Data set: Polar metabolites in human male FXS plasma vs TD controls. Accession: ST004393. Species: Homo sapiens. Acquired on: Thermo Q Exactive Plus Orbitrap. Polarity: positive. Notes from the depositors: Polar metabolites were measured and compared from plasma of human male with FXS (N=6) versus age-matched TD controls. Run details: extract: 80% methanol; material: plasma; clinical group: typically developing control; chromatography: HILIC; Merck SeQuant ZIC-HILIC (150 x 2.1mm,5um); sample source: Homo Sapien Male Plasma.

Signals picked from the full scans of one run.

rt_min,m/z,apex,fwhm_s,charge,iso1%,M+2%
6.79,150.091,2.8e5,19,-,-,-
6.79,116.057,2.6e5,14,-,-,-
6.79,121.065,2.0e5,16,-,-,-
6.79,168.113,1.9e5,63,-,-,-
6.79,252.048,1.9e5,21,-,-,-
6.79,158.092,1.6e5,14,-,-,-
6.79,302.159,1.6e5,13,-,-,-
6.79,230.048,1.2e5,13,-,-,-
6.79,212.106,9.7e4,13,-,-,-
6.79,223.107,8.2e4,24,-,-,-
6.79,228.134,6.4e4,16,-,-,-
6.79,200.058,6.0e4,13,-,-,-
6.82,97.076,4.0e5,24,-,-,-
6.82,226.045,3.9e5,16,-,-,-
6.82,132.149,1.8e5,70,-,-,-
6.82,152.037,1.6e5,14,-,-,-
6.82,118.134,1.2e5,69,-,-,-
6.82,180.113,1.2e5,67,-,-,-
6.82,174.019,1.2e5,10,-,-,-
6.82,128.090,9.7e4,66,-,-,-
6.82,88.040,9.5e4,13,-,-,-
6.82,179.081,7.0e4,11,-,-,-
6.82,158.040,6.6e4,24,-,-,-
6.82,313.176,6.2e4,10,-,-,-
6.84,158.129,3.8e5,104,-,-,-
6.84,118.065,2.6e5,20,-,-,-
6.84,219.134,2.4e5,20,-,-,-
6.84,147.076,1.3e5,14,-,-,-
6.84,152.070,1.3e5,81,-,-,-
6.84,154.053,9.4e4,9,-,-,-
6.84,115.050,9.2e4,26,-,-,-
6.84,158.165,8.8e4,9,-,-,-
6.84,200.139,8.2e4,24,-,-,-
6.84,239.149,7.9e4,9,-,-,-
6.84,260.058,7.2e4,10,-,-,-
6.84,155.137,6.9e4,11,-,-,-
6.84,135.092,5.9e4,10,-,-,-
6.84,87.056,5.8e4,21,-,-,-
6.86,89.079,4.3e5,153,-,-,-
6.86,162.076,1.8e5,24,-,-,-
6.86,280.186,1.0e5,30,-,-,-
6.86,191.081,1.0e5,67,-,-,-
6.86,288.155,9.9e4,10,-,-,-
6.86,175.086,7.4e4,11,-,-,-
6.86,124.041,7.0e4,9,-,-,-
6.86,148.047,6.8e4,9,-,-,-
6.86,127.058,5.7e4,6,-,-,-
6.89,290.159,2.6e5,21,-,-,-
6.89,277.061,9.3e4,11,-,-,-
6.89,196.001,8.2e4,11,-,-,-
6.89,246.112,7.9e4,17,-,-,-
6.89,137.107,6.7e4,14,-,-,-
6.89,215.094,5.3e4,7,-,-,-
6.91,167.118,1.2e5,69,-,-,-
6.91,90.055,9.7e4,14,-,-,-
6.94,178.133,1.9e5,101,-,-,-
6.94,239.160,1.0e5,59,-,-,-
6.94,279.100,6.3e4,6,-,-,-
6.96,139.106,3.3e5,71,-,-,-
6.96,179.154,3.2e5,24,-,-,-
6.96,146.165,3.1e5,31,-,-,-
6.96,271.077,1.7e5,16,-,-,-
6.96,118.091,1.7e5,11,-,-,-
6.96,120.102,1.6e5,145,-,-,-
6.96,160.108,1.6e5,11,-,-,-
6.96,161.092,1.0e5,17,-,-,-
6.96,154.086,9.1e4,60,-,-,-
6.96,144.138,8.2e4,7,-,-,-
6.96,239.248,7.0e4,11,-,-,-
6.98,97.992,3.1e5,93,-,-,-
6.98,219.097,3.0e5,14,-,-,-
6.98,208.108,9.1e4,13,-,-,-
6.98,82.014,8.1e4,10,-,-,-
7.01,225.131,2.6e5,133,-,-,-
7.01,416.373,1.7e5,28,-,-,-
7.01,128.953,1.6e5,14,-,-,-
7.05,167.154,2.1e5,150,-,-,-
7.05,228.232,1.7e5,18,-,-,-
7.05,140.070,1.4e5,13,-,-,-
7.05,119.060,6.4e4,17,-,-,-
7.08,200.068,3.0e5,13,-,-,-
7.08,210.196,2.1e5,86,-,-,-
7.08,119.118,1.5e5,27,-,-,-
7.08,178.119,1.4e5,14,-,-,-
7.10,212.999,3.8e5,16,-,-,-
7.10,125.038,1.7e5,28,-,-,-
7.10,105.105,1.3e5,14,-,-,-
7.10,161.114,1.2e5,9,-,-,-
7.10,262.128,9.6e4,19,-,-,-
7.13,323.217,2.3e5,10,-,-,-
7.13,87.044,1.7e5,17,-,-,-
7.15,85.029,2.7e5,11,-,-,-
7.15,136.021,1.4e5,84,-,-,-
7.15,277.061,1.2e5,16,-,-,-
7.17,173.092,3.0e5,38,-,-,-
7.17,153.102,2.1e5,94,-,-,-
7.17,159.149,1.9e5,17,-,-,-
7.17,339.373,1.2e5,13,-,-,-
7.17,400.059,1.2e5,7,-,-,-
7.20,162.177,4.1e5,13,-,-,-
